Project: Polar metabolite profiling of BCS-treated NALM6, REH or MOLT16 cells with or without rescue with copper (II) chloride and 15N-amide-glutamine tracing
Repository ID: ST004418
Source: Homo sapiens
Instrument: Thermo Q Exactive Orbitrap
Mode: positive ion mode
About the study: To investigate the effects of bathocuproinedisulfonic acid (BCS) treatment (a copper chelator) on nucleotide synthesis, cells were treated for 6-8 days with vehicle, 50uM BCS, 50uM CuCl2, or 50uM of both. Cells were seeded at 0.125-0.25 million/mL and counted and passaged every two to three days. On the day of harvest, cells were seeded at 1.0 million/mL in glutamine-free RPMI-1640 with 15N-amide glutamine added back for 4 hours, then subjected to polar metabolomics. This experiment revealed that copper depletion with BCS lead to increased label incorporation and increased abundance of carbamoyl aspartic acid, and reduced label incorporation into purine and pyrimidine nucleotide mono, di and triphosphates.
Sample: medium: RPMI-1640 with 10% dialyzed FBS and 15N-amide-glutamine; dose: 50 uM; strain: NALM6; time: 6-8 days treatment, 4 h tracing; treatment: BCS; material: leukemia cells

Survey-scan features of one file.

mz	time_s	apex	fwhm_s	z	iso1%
633.847	1139	7.8e5	26	-	-
778.824	1140	1.8e6	26	-	-
435.853	1140	1.1e6	19	-	-
717.828	1140	8.4e5	26	1	40
583.809	1140	7.3e5	23	-	-
128.945	1140	7.2e5	12	-	-
129.138	1140	7.0e5	66	-	-
729.789	1140	7.0e5	26	-	-
340.859	1140	6.9e5	29	-	-
168.946	1141	5.5e7	36	-	-
526.883	1141	6.1e6	29	-	-
252.927	1141	5.2e6	32	-	-
158.165	1141	3.4e6	54	-	-
937.774	1141	1.2e6	16	1	22
234.905	1141	1.0e6	33	-	-
862.805	1141	7.6e5	22	-	-
866.752	1141	7.6e5	26	-	-
926.781	1141	7.2e5	17	-	-
84.963	1141	6.9e5	6	-	-
801.810	1141	6.8e5	19	-	-
572.803	1141	6.6e5	22	-	-
424.863	1143	1.8e7	27	-	-
296.916	1143	1.2e7	32	1	4
508.846	1143	1.0e7	25	1	6
570.845	1143	1.0e7	27	-	-
592.828	1143	8.7e6	26	1	10
592.802	1143	7.2e6	25	1	7
698.787	1143	6.4e6	25	1	10
884.789	1143	4.0e6	25	1	16
782.769	1143	3.7e6	23	1	11
968.771	1143	3.2e6	26	1	16
928.756	1143	2.5e6	25	1	20
727.817	1143	1.9e6	20	-	-
623.825	1143	1.8e6	20	-	-
605.791	1143	1.7e6	19	-	-
758.813	1143	1.3e6	22	-	-
561.826	1143	1.3e6	22	-	-
687.796	1143	1.1e6	20	-	-
645.808	1143	9.9e5	26	-	-
625.783	1143	9.5e5	13	-	-
497.855	1143	9.2e5	19	-	-
274.922	1143	8.6e5	27	-	-
559.854	1143	8.6e5	25	-	-
802.779	1143	8.3e5	14	-	-
886.759	1143	8.0e5	17	-	-
528.856	1143	7.5e5	27	-	-
413.858	1143	7.1e5	22	-	-
848.713	1143	6.9e5	25	-	-
910.718	1143	6.8e5	20	-	-
128.953	1144	5.2e8	36	1	1
234.917	1144	1.6e8	32	1	3
340.880	1144	9.4e7	29	-	-
446.845	1144	4.4e7	27	-	-
486.838	1144	2.3e7	25	1	5
552.811	1144	2.0e7	25	1	6
614.806	1144	7.7e6	23	1	8
636.789	1144	7.6e6	25	-	-
906.772	1144	4.3e6	23	1	17
720.771	1144	4.0e6	22	1	10
420.865	1144	3.3e6	25	-	-
354.893	1144	2.4e6	23	-	-
698.761	1144	2.1e6	23	-	-
826.736	1144	1.9e6	19	-	-
707.806	1144	1.9e6	16	-	-
742.753	1144	1.8e6	25	-	-
342.884	1144	1.8e6	29	-	-
581.836	1144	1.8e6	25	1	14
519.838	1144	1.3e6	17	-	-
603.819	1144	1.3e6	20	-	-
932.701	1144	8.3e5	19	-	-
771.777	1144	7.3e5	22	-	-
274.909	1146	1.6e8	30	1	2
380.873	1146	6.2e7	27	1	4
402.880	1146	1.8e7	29	1	5
676.805	1146	7.9e6	25	1	11
548.866	1146	6.6e6	29	-	-
314.901	1146	5.9e6	29	1	4
738.808	1146	5.2e6	25	1	13
800.807	1146	4.6e6	25	-	-
212.936	1146	3.4e6	33	-	-
804.753	1146	2.8e6	23	1	13
764.731	1146	2.6e6	25	-	-
990.755	1146	2.4e6	23	1	23
610.861	1146	2.2e6	27	-	-
685.824	1146	2.1e6	23	-	-
601.846	1146	1.9e6	20	-	-
769.805	1146	1.9e6	19	1	17
718.798	1146	1.6e6	13	-	-
853.786	1146	1.6e6	20	-	-
749.795	1146	1.6e6	20	-	-
466.840	1146	1.6e6	16	-	-
550.839	1146	1.4e6	16	-	-
791.788	1146	1.4e6	22	-	-
875.769	1146	1.3e6	14	-	-
539.848	1146	1.2e6	20	-	-
917.764	1146	1.2e6	12	-	-
979.762	1146	1.0e6	13	-	-
959.752	1146	9.2e5	25	-	-
946.786	1146	8.3e5	23	-	-
169.949	1146	7.8e5	29	-	-
318.898	1147	2.2e7	32	1	4
486.864	1147	1.1e7	27	1	7
464.881	1147	9.7e6	27	-	-
654.826	1147	9.2e6	27	1	10
632.844	1147	8.2e6	26	-	-
716.825	1147	7.5e6	25	-	-
822.790	1147	4.6e6	26	1	15
128.957	1147	4.5e6	22	-	-
694.842	1147	2.6e6	27	1	12
358.891	1147	2.4e6	30	-	-
643.835	1147	2.3e6	19	1	15
674.832	1147	1.9e6	17	1	17
780.796	1147	1.7e6	20	-	-
665.818	1147	1.7e6	23	-	-
811.799	1147	1.6e6	20	-	-
864.778	1147	1.6e6	20	-	-
358.917	1147	1.3e6	32	-	-
448.849	1147	1.1e6	26	-	-
842.795	1147	9.3e5	22	-	-
425.866	1147	8.9e5	26	-	-
590.855	1147	8.8e5	19	-	-
854.287	1147	7.0e5	22	-	-
208.938	1149	9.7e6	32	-	-
530.829	1149	8.1e6	27	1	8
658.772	1149	7.1e6	26	1	8
128.958	1149	4.7e6	30	-	-
130.958	1149	3.7e6	19	-	-
696.815	1149	2.4e6	22	1	12
447.848	1149	2.3e6	26	-	-
236.921	1149	2.2e6	32	-	-
844.768	1149	1.9e6	26	-	-
541.820	1149	1.6e6	19	-	-
948.759	1149	1.4e6	22	-	-
895.780	1149	1.4e6	25	1	13
954.677	1149	1.2e6	19	-	-
234.929	1149	1.2e6	30	-	-
571.849	1149	9.5e5	23	-	-
667.791	1149	7.0e5	27	-	-
128.914	1149	6.7e5	25	-	-
341.883	1150	3.4e6	27	-	-
760.786	1150	2.9e6	23	-	-
612.834	1150	1.8e6	26	-	-
634.816	1150	1.6e6	25	-	-
499.827	1150	1.5e6	20	-	-
833.782	1150	1.4e6	20	-	-
950.732	1150	1.3e6	25	-	-
128.961	1150	1.1e6	35	-	-
656.799	1150	9.9e5	23	-	-
274.897	1150	7.8e5	26	-	-
274.935	1152	1.3e6	35	-	-
128.964	1152	7.9e5	12	-	-
84.963	1152	7.0e5	12	-	-
234.907	1153	7.6e5	25	-	-
128.960	1154	3.0e6	29	-	-
130.958	1163	2.2e6	10	-	-
128.949	1166	2.0e6	20	-	-
74.096	1172	8.9e5	32	-	-
462.819	1179	7.0e5	11	-	-
250.891	1181	3.4e6	15	1	2
160.901	1181	3.3e6	5	-	-
290.883	1181	2.5e6	14	1	3
356.854	1181	1.4e6	14	1	4
396.846	1181	1.1e6	12	-	-
184.920	1182	1.7e6	17	-	-
144.928	1184	1.9e7	20	1	1
412.821	1184	6.7e5	11	-	-
160.901	1185	1.2e7	6	-	-
162.900	1185	1.7e6	8	-	-
306.857	1185	1.5e6	15	-	-
372.828	1185	8.8e5	12	-	-
266.865	1187	2.3e6	18	1	3
78.956	1190	2.4e6	21	-	-
200.894	1190	1.4e6	18	-	-
322.830	1190	1.1e6	17	-	-
160.901	1191	1.7e7	6	-	-
162.900	1194	2.5e6	12	1	1
282.838	1194	2.2e6	15	1	2
338.804	1196	8.5e5	14	-	-
94.930	1197	4.6e6	14	-	-
216.868	1197	9.0e5	14	-	-
96.928	1197	7.4e5	14	-	-
176.875	1199	1.0e7	12	-	-
178.874	1199	2.3e6	12	-	-
298.812	1199	1.6e6	12	1	3
